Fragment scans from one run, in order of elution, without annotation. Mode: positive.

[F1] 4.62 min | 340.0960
50.9142, 20 | 100.0890, 23 | 113.8661, 29 | 247.0516, 23 | 257.0597, 135
258.0628, 32 | 270.7496, 30 | 275.0701, 999 | 276.0740, 241 | 293.0807, 368
294.0838, 112 | 299.0694, 51 | 299.1093, 608 | 317.0806, 767 | 317.1284, 55
318.0821, 32 | 323.7666, 24 | 335.0909, 340

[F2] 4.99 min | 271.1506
51.0215, 22 | 112.0606, 32 | 113.8711, 31 | 148.1697, 31 | 150.9394, 31
163.9473, 30 | 165.0883, 999 | 166.0918, 36 | 189.9261, 33 | 195.0989, 336
222.8300, 33 | 248.1282, 150 | 253.0972, 145

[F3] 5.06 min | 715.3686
99.9030, 24 | 113.8617, 21 | 113.8656, 32 | 138.1315, 30 | 160.0269, 28
164.9182, 23 | 187.7740, 22 | 242.0879, 27 | 295.0963, 105 | 313.1067, 999
314.7057, 27 | 331.1172, 389 | 505.2336, 55 | 707.5946, 26

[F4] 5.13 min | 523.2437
291.0674, 26 | 295.0962, 193 | 312.0719, 27 | 313.1068, 999 | 314.1109, 71
330.0811, 28 | 331.1170, 412 | 332.1207, 29 | 336.1223, 27 | 483.1945, 30
494.2139, 42 | 501.2053, 76

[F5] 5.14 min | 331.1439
102.9704, 32 | 249.0917, 23 | 267.1016, 235 | 285.1120, 823 | 286.1154, 29
295.0962, 204 | 296.0995, 24 | 303.1224, 429 | 308.1284, 27 | 313.1065, 999
314.1099, 105

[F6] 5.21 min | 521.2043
267.0783, 121 | 283.0733, 22 | 285.0894, 136 | 288.0758, 26 | 301.0850, 27
311.0684, 743 | 312.0702, 22 | 329.0787, 999 | 330.0818, 70 | 475.0566, 32
475.2012, 133 | 493.2110, 701 | 494.2138, 108

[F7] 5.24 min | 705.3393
285.0690, 65 | 303.0783, 338 | 321.0887, 999 | 322.0909, 51 | 339.1000, 112
459.2295, 92 | 477.2394, 483 | 478.2425, 31 | 495.2051, 229 | 495.2486, 80
496.2043, 27 | 513.2154, 556 | 514.2184, 89 | 574.2072, 21

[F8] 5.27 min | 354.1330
84.9598, 22 | 91.0574, 30 | 285.0099, 38 | 285.1123, 51 | 286.0932, 21
295.0965, 219 | 303.1226, 25 | 313.1068, 999 | 314.1108, 65 | 330.0818, 33
331.1169, 415 | 332.1205, 29

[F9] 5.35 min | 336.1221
84.9597, 75 | 102.9702, 37 | 136.0620, 49 | 148.0616, 73 | 204.1243, 631
267.1015, 43 | 285.1120, 110 | 295.0963, 188 | 303.1223, 49 | 313.1067, 999
314.1100, 61 | 331.1170, 419 | 332.1197, 20

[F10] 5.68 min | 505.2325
84.9597, 22 | 211.1442, 35 | 285.1120, 27 | 295.0962, 208 | 299.0623, 25
303.1233, 27 | 313.1068, 999 | 314.1100, 45 | 331.1172, 436 | 332.1204, 26

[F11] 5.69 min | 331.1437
89.9696, 23 | 102.9701, 23 | 120.9810, 20 | 243.9818, 21 | 249.0917, 27
267.1016, 281 | 284.9675, 20 | 285.1119, 999 | 286.1159, 41 | 295.0962, 216
303.1224, 602 | 308.1285, 40 | 313.1067, 850 | 314.1096, 77 | 327.2551, 22

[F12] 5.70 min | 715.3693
295.0963, 223 | 313.1066, 999 | 314.1100, 29 | 331.1170, 439 | 505.2340, 55

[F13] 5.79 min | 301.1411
137.0685, 999 | 138.0719, 35 | 163.0476, 32 | 187.0109, 57 | 245.0785, 60
261.1232, 69 | 282.1235, 73 | 283.0739, 38 | 283.1440, 53 | 284.1389, 62
301.1406, 879

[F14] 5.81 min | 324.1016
183.1128, 88 | 283.0743, 302 | 296.1973, 65 | 301.0587, 29 | 301.0855, 999
302.0896, 94 | 319.0959, 292 | 324.1002, 103

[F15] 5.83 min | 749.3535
53.9824, 52 | 62.0836, 54 | 79.0094, 52 | 138.0344, 77 | 284.7363, 79
299.8095, 77 | 300.8315, 78 | 329.0799, 999 | 347.0920, 277 | 455.4723, 113
559.1195, 89 | 564.4176, 81 | 576.5974, 79

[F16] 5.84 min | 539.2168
283.0750, 42 | 301.0858, 256 | 319.0962, 97 | 323.0852, 27 | 329.0804, 999
330.0833, 71 | 347.0909, 341 | 348.0938, 21

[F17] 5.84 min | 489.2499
70.0651, 62 | 245.1284, 999 | 246.1321, 59 | 297.1295, 301 | 298.1330, 22
315.1400, 215 | 489.2549, 23

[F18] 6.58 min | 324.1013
283.0747, 180 | 293.1326, 55 | 301.0854, 999 | 302.0890, 82 | 319.0958, 416
320.0987, 21

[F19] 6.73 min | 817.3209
76.0337, 59 | 163.8032, 58 | 191.9856, 68 | 313.0338, 72 | 329.0805, 999
329.1339, 64 | 347.0922, 252 | 442.5331, 69 | 455.4740, 127 | 473.9984, 66
479.7814, 64 | 527.1990, 118 | 614.5781, 63 | 645.2053, 61 | 700.4914, 81
716.2261, 69 | 750.8582, 67 | 759.1746, 57

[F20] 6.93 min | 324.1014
56.9365, 23 | 72.8747, 20 | 85.9633, 24 | 113.8690, 24 | 164.0216, 21
171.0590, 21 | 278.7800, 24 | 283.0754, 112 | 285.0097, 40 | 293.1332, 51
301.0591, 40 | 301.0856, 999 | 302.0891, 37 | 312.2072, 22 | 317.8434, 23
319.0959, 413

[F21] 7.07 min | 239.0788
56.9317, 8 | 89.9724, 8 | 91.9180, 8 | 130.1291, 8 | 163.0725, 175
192.2204, 10 | 197.1283, 114 | 198.1321, 15 | 198.1857, 13 | 198.9892, 19
203.1183, 9 | 221.0844, 17 | 239.0795, 999

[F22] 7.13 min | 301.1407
51.0575, 14 | 59.0178, 15 | 70.0650, 19 | 86.0801, 16 | 89.9682, 17
113.8656, 18 | 163.0726, 134 | 175.8017, 19 | 210.9033, 20 | 239.1242, 34
261.1107, 23 | 261.1235, 91 | 261.1594, 39 | 273.0544, 84 | 283.1082, 21
284.1389, 37 | 291.0641, 41 | 301.1407, 999

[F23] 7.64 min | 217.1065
70.0650, 12 | 83.0492, 15 | 83.0853, 11 | 85.0647, 11 | 89.0232, 9
111.0440, 26 | 111.0803, 12 | 129.0544, 22 | 150.0774, 33 | 155.0702, 277
156.0735, 6 | 162.0774, 25 | 172.1120, 46 | 173.0807, 42 | 177.0069, 10
189.1384, 9 | 199.0963, 29 | 217.1053, 999

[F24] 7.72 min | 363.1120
322.0858, 241 | 340.0961, 999 | 341.0992, 108 | 358.1068, 381 | 359.1103, 40

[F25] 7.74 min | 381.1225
317.0581, 52 | 322.0859, 276 | 340.0962, 999 | 341.0973, 112 | 358.1068, 337

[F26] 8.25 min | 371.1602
241.0979, 24 | 285.0913, 20 | 303.1015, 116 | 307.0947, 12 | 321.1117, 52
331.0958, 86 | 342.1127, 6 | 349.1063, 31 | 353.1499, 23 | 371.1603, 999

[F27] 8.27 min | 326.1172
130.0650, 62 | 153.0699, 25 | 233.0361, 72 | 243.0876, 23 | 265.1088, 24
273.0950, 49 | 285.0910, 148 | 286.1242, 21 | 293.1327, 65 | 303.1014, 999
304.1047, 63 | 321.1118, 443 | 322.1155, 42

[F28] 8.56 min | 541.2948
151.0729, 22 | 165.0882, 146 | 177.0884, 759 | 193.0836, 23 | 195.0990, 227
207.0989, 999 | 208.1026, 24 | 227.1254, 71 | 239.1255, 83 | 253.1409, 45
269.1356, 227 | 283.1512, 973 | 284.1558, 60 | 301.1620, 30

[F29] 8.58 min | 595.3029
249.1069, 325 | 337.1588, 999 | 338.1621, 55 | 369.1852, 564 | 370.1887, 40
595.3027, 65

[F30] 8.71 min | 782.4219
72.8771, 91 | 204.2012, 77 | 269.0756, 80 | 334.3460, 82 | 363.0317, 88
455.4862, 79 | 463.1999, 83 | 465.2063, 145 | 482.2071, 146 | 519.7191, 76
560.5979, 78 | 561.6078, 87 | 582.3070, 270 | 640.5585, 81 | 664.3095, 91
731.9421, 103 | 744.7545, 87 | 782.4222, 999

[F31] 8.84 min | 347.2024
84.0807, 48 | 89.9664, 46 | 163.0726, 762 | 177.0882, 68 | 207.0990, 65
209.1149, 90 | 239.1246, 384 | 241.2759, 45 | 242.2115, 290 | 265.1224, 105
283.1325, 417 | 301.1430, 999 | 302.1475, 84 | 306.1220, 436 | 307.0488, 195
319.1536, 926 | 325.0591, 101 | 329.1383, 263

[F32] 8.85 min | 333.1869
89.9664, 59 | 149.0598, 58 | 163.0725, 630 | 174.1940, 72 | 195.0991, 261
204.1020, 120 | 209.1141, 75 | 211.1079, 383 | 212.1111, 73 | 225.1101, 70
229.0978, 64 | 239.1252, 426 | 260.1640, 230 | 288.1423, 73 | 288.2324, 134
293.1331, 621 | 309.1562, 103 | 316.2270, 999

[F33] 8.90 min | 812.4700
89.0596, 40 | 355.1427, 26 | 368.2680, 23 | 454.1523, 71 | 455.4774, 23
477.2452, 25 | 494.2441, 150 | 495.2503, 83 | 513.2687, 21 | 554.2520, 25
593.3983, 23 | 594.3424, 153 | 676.3488, 121 | 694.3589, 42 | 794.4578, 363
795.4595, 90 | 809.7249, 28 | 812.4697, 999

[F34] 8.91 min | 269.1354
86.0964, 203 | 154.1591, 30 | 163.0727, 93 | 177.0884, 120 | 182.1540, 82
183.1573, 20 | 199.1806, 85 | 200.1841, 22 | 227.1754, 999 | 228.1790, 290
228.2322, 49

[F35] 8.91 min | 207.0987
84.9597, 477 | 102.9702, 308 | 120.9808, 135 | 125.9862, 691 | 143.9968, 363
162.0075, 24 | 165.0659, 30 | 166.0322, 26 | 167.0128, 75 | 177.0882, 999
178.0916, 42 | 207.1011, 36

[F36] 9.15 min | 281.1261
196.0650, 999 | 197.0690, 149 | 198.0606, 51 | 208.0650, 24 | 245.0853, 22
262.1118, 197 | 263.1156, 61 | 281.1258, 94

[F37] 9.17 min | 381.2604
299.1062, 110 | 300.1103, 13 | 317.1169, 562 | 318.1202, 72 | 335.1273, 303
336.1306, 39 | 340.1326, 110 | 341.0931, 175 | 341.1360, 13 | 358.1434, 52
381.2605, 999

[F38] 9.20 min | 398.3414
84.0808, 9 | 102.0912, 6 | 199.0728, 9 | 337.1586, 127 | 398.3413, 999

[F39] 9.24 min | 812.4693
89.0596, 101 | 113.8677, 105 | 146.0584, 81 | 146.8553, 77 | 181.9363, 83
202.0666, 73 | 239.1251, 122 | 269.0289, 79 | 271.8089, 76 | 382.1075, 79
455.4744, 90 | 526.2725, 87 | 595.1054, 87 | 618.8094, 98 | 795.4398, 96
802.5840, 92 | 809.7330, 100 | 812.4689, 999

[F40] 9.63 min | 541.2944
138.0735, 36 | 151.0728, 45 | 155.0104, 173 | 163.0725, 56 | 165.0882, 216
177.0883, 769 | 178.0918, 40 | 195.0990, 320 | 207.0988, 999 | 227.1254, 49
239.1250, 246 | 253.1406, 42 | 269.1360, 181 | 283.1511, 977 | 284.1556, 45
299.2588, 141 | 487.9562, 36 | 541.2986, 45

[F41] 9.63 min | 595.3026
249.1068, 508 | 250.1114, 22 | 281.1329, 122 | 337.1585, 999 | 338.1618, 61
595.3027, 54

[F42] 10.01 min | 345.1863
56.0053, 32 | 84.0808, 97 | 89.9709, 48 | 137.0957, 39 | 137.1022, 36
148.0616, 42 | 163.0726, 563 | 177.0883, 999 | 182.2251, 40 | 207.0988, 634
239.1253, 167 | 278.9977, 43 | 303.1960, 232 | 304.2277, 64 | 305.2282, 42
345.1843, 423

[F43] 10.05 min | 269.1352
86.0964, 65 | 121.0648, 34 | 131.0491, 134 | 132.0525, 25 | 163.0726, 800
164.0760, 23 | 177.0883, 999 | 178.0916, 39 | 182.1537, 26 | 199.1805, 28
207.0988, 146 | 227.1753, 304 | 228.1790, 85 | 228.2321, 119

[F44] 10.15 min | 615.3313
165.0883, 632 | 166.0917, 21 | 177.0883, 242 | 195.0989, 999 | 196.1026, 39
207.0988, 301 | 239.1255, 28 | 241.1404, 60 | 253.1404, 59 | 257.1352, 32
269.1354, 88 | 271.1512, 55 | 283.1512, 408 | 301.1611, 20 | 329.1925, 22

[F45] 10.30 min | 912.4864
89.9678, 98 | 313.0841, 108 | 437.1494, 135 | 438.1308, 86 | 454.1511, 386
455.1586, 76 | 463.1605, 78 | 472.1614, 536 | 494.2435, 381 | 554.1666, 123
594.3427, 575 | 612.3554, 617 | 676.3497, 268 | 694.3591, 847 | 809.7266, 92
812.4691, 347 | 894.4787, 99 | 912.4847, 999

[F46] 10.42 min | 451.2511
67.9312, 71 | 84.0807, 74 | 106.9534, 63 | 113.8674, 68 | 127.1178, 76
145.8166, 72 | 177.0883, 325 | 181.0008, 67 | 201.1237, 102 | 207.0991, 360
251.1619, 102 | 266.1177, 67 | 272.0229, 70 | 280.1924, 72 | 283.1518, 314
351.2617, 137 | 351.2976, 999 | 387.2054, 78

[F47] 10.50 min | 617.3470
89.0595, 186 | 163.0725, 118 | 165.0885, 383 | 177.0883, 565 | 195.0987, 999
207.0988, 804 | 223.1307, 496 | 225.1097, 344 | 237.1092, 599 | 239.1255, 359
253.1409, 417 | 269.1359, 348 | 271.1519, 90 | 283.1514, 797 | 284.1547, 93
313.1616, 382 | 515.8532, 91 | 547.8357, 96

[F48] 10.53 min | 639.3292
293.1329, 436 | 294.1370, 25 | 325.1589, 685 | 326.1623, 43 | 337.1586, 999
338.1622, 78 | 639.3294, 38

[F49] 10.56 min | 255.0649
86.0963, 24 | 115.0866, 93 | 189.1232, 20 | 213.0914, 61 | 213.1014, 22
213.1271, 31 | 213.1594, 288 | 214.0857, 37 | 214.0951, 22 | 214.1630, 80
214.2163, 723 | 214.2529, 40 | 215.1173, 124 | 227.0814, 563 | 228.0848, 24
237.1022, 40 | 237.1602, 22 | 255.0649, 999

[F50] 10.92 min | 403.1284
70.0650, 12 | 283.2631, 531 | 284.2666, 165 | 306.0760, 422 | 307.0794, 36
403.1291, 999

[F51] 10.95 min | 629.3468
163.0726, 797 | 177.0883, 395 | 207.0989, 463 | 209.1145, 113 | 239.1249, 999
240.1295, 32 | 253.1409, 27 | 269.1354, 50 | 283.1512, 341 | 285.1667, 40
301.1616, 21 | 315.1775, 72

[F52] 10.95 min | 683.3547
89.9701, 17 | 261.1072, 19 | 261.2262, 14 | 293.1335, 83 | 337.1586, 248
359.0282, 24 | 362.0038, 14 | 367.1699, 19 | 369.1852, 172 | 381.1839, 57
383.2015, 14 | 413.2125, 113 | 457.7595, 15 | 494.6559, 14 | 562.3706, 14
569.4011, 19 | 651.3310, 194 | 683.3555, 999

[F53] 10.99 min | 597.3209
177.0882, 999 | 178.0917, 54 | 207.0988, 819 | 208.1030, 39 | 237.1093, 422
238.1130, 21 | 253.1406, 241 | 269.1354, 54 | 283.1511, 356 | 284.1554, 30
313.1615, 139

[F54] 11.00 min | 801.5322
84.0808, 56 | 165.1022, 24 | 166.0865, 28 | 183.1127, 57 | 201.1233, 999
202.1268, 37 | 219.1340, 239 | 283.1287, 33 | 301.1394, 104 | 383.2901, 513
384.2926, 52 | 401.2396, 398 | 402.2432, 32 | 419.2503, 437 | 420.2530, 27
583.4061, 36

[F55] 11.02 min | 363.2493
363.2499, 999

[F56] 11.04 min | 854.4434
207.0994, 81 | 283.1513, 105 | 313.0837, 83 | 424.1538, 121 | 437.1494, 199
438.1324, 110 | 454.1516, 410 | 455.1553, 106 | 472.1617, 551 | 537.2855, 316
554.1674, 213 | 554.3121, 862 | 555.3138, 120 | 608.3232, 105 | 613.8238, 78
636.3182, 999 | 754.4276, 210 | 854.4409, 828

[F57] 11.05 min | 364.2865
90.9396, 6 | 168.0691, 15 | 185.0423, 6 | 203.0530, 10 | 364.2878, 999

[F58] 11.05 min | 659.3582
163.0726, 287 | 177.0883, 915 | 178.0918, 36 | 207.0989, 999 | 208.1028, 46
209.1145, 41 | 237.1097, 52 | 239.1251, 359 | 253.1407, 136 | 269.1356, 265
283.1512, 781 | 284.1550, 44 | 285.1667, 32 | 301.1613, 42 | 313.1623, 28
315.1774, 38 | 329.1928, 39 | 475.2279, 26

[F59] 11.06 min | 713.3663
337.1589, 999 | 338.1628, 56 | 369.1854, 572 | 370.1879, 42 | 413.2124, 29
651.3297, 477 | 652.3323, 80 | 683.3548, 82 | 713.3676, 41

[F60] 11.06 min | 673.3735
83.0490, 26 | 177.0883, 894 | 178.0917, 32 | 201.1232, 29 | 207.0988, 999
208.1030, 41 | 227.0464, 29 | 231.0780, 24 | 253.1406, 68 | 269.1358, 86
283.1511, 678 | 284.1553, 36 | 301.1617, 22 | 329.1924, 32 | 331.1297, 173
332.1331, 25 | 387.1926, 56

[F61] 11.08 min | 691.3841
72.8775, 52 | 89.0596, 43 | 163.0729, 239 | 177.0883, 552 | 191.8543, 43
207.0989, 840 | 228.9416, 45 | 237.1090, 82 | 239.1245, 420 | 253.1412, 101
269.1354, 293 | 270.1389, 53 | 283.1512, 999 | 289.2341, 43 | 315.1762, 44
455.4805, 64 | 492.8093, 45 | 579.2778, 49

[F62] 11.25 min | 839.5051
169.0263, 53 | 229.0624, 54 | 339.1417, 59 | 425.1987, 308 | 443.2084, 718
455.4918, 73 | 522.3471, 112 | 525.2138, 94 | 539.3755, 369 | 552.1970, 57
593.3851, 373 | 621.3798, 649 | 622.3833, 88 | 639.3901, 104 | 722.4713, 88
739.4891, 91 | 821.4918, 108 | 839.5071, 999

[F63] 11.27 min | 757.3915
113.8682, 24 | 177.0884, 27 | 195.0032, 97 | 201.1236, 168 | 207.0985, 36
319.2334, 32 | 337.1590, 554 | 338.1625, 41 | 349.1596, 25 | 361.2892, 24
381.1850, 419 | 383.2006, 114 | 397.1809, 40 | 401.2395, 34 | 413.2128, 84
473.4007, 28 | 552.5474, 28 | 757.3908, 999

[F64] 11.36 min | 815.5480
84.0808, 50 | 165.1024, 37 | 183.1130, 62 | 201.1234, 999 | 202.1268, 30
219.1340, 248 | 283.1289, 40 | 301.1395, 82 | 397.3064, 496 | 398.3093, 37
401.2395, 379 | 402.2431, 35 | 419.2505, 427 | 420.2538, 31 | 597.4230, 28

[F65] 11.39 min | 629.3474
89.0597, 62 | 133.0858, 48 | 163.0728, 136 | 177.0883, 999 | 178.0920, 45
201.1235, 116 | 207.0988, 992 | 208.1022, 45 | 239.1250, 152 | 253.1407, 155
269.1358, 227 | 283.1509, 862 | 284.1545, 56 | 348.8053, 42 | 393.2779, 34
455.4669, 41 | 583.2963, 36 | 593.2542, 35

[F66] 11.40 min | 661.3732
72.8762, 47 | 177.0882, 790 | 187.0488, 50 | 207.0986, 712 | 253.1410, 59
253.2370, 50 | 269.1359, 186 | 283.1509, 999 | 328.3402, 57 | 346.2872, 47
421.1622, 48 | 429.0402, 51 | 454.1088, 46 | 455.4903, 54 | 475.5273, 73
496.1295, 49 | 606.6376, 56 | 633.2039, 56

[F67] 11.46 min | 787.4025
113.8679, 65 | 177.0883, 109 | 184.0734, 999 | 201.1236, 185 | 207.0991, 81
283.1519, 262 | 337.1591, 322 | 351.1731, 59 | 367.1698, 108 | 381.1851, 426
383.2018, 259 | 413.2123, 68 | 455.4781, 66 | 571.5837, 59 | 729.2754, 65
742.7824, 59 | 757.3882, 72 | 787.4019, 871

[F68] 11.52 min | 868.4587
313.0842, 123 | 393.1584, 121 | 424.1531, 219 | 437.1483, 268 | 438.1310, 212
454.1511, 579 | 455.1589, 148 | 469.2367, 160 | 472.1620, 605 | 551.3004, 237
554.1674, 231 | 568.3282, 860 | 569.3303, 137 | 622.3389, 253 | 650.3331, 999
651.3340, 240 | 768.4424, 203 | 868.4586, 911

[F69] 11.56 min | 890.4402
72.8744, 33 | 113.8664, 31 | 193.0033, 37 | 220.0369, 234 | 288.3150, 32
329.7577, 31 | 379.0572, 46 | 459.1348, 34 | 459.2078, 32 | 469.6835, 33
477.1407, 43 | 489.1392, 39 | 592.6423, 35 | 676.2482, 45 | 690.3236, 112
790.4261, 252 | 809.7535, 43 | 890.4427, 999

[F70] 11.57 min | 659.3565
72.8756, 31 | 89.0596, 49 | 163.0729, 127 | 177.0882, 999 | 178.0920, 41
185.1537, 96 | 201.1234, 111 | 207.0989, 859 | 239.1251, 117 | 253.1411, 135
269.1359, 200 | 283.1511, 799 | 284.1544, 31 | 410.0729, 31 | 423.1846, 36
455.4850, 31 | 476.3051, 36 | 598.9650, 32

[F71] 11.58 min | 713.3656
337.1586, 999 | 338.1625, 54 | 367.1694, 717 | 368.1717, 43 | 369.1850, 350
713.3660, 34

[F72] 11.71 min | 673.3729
177.0882, 943 | 178.0917, 30 | 193.0834, 25 | 207.0988, 999 | 208.1027, 37
239.1249, 24 | 253.1405, 62 | 269.1354, 111 | 283.1511, 746 | 284.1544, 48
301.1618, 20 | 329.1924, 42 | 331.1299, 61 | 387.1927, 24

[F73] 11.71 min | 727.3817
58.9705, 17 | 113.8671, 18 | 177.0884, 38 | 201.1231, 20 | 207.0989, 25
223.9573, 19 | 283.1507, 25 | 337.1591, 290 | 352.2925, 18 | 367.1704, 31
369.1856, 129 | 381.1859, 126 | 383.2023, 33 | 413.2123, 249 | 455.4882, 21
669.3609, 22 | 695.3528, 78 | 727.3815, 999

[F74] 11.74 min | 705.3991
96.0756, 46 | 105.0358, 47 | 126.9099, 46 | 177.0883, 878 | 207.0990, 999
250.0126, 61 | 262.7142, 59 | 269.1360, 254 | 283.1517, 973 | 293.2318, 59
338.7775, 56 | 351.6975, 65 | 455.4825, 83 | 508.1767, 63 | 640.7524, 62
650.0372, 60 | 684.5649, 59 | 691.9180, 61

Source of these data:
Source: Micromonospora chokoriensis
Acquired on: Q Exactive
Sample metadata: method: Q Exactive; extract: Bligh and Dyer extraction, lower layer, methanol reconstituted; medium: A1 agar
Title: Micromonospora DesFerrioxamines
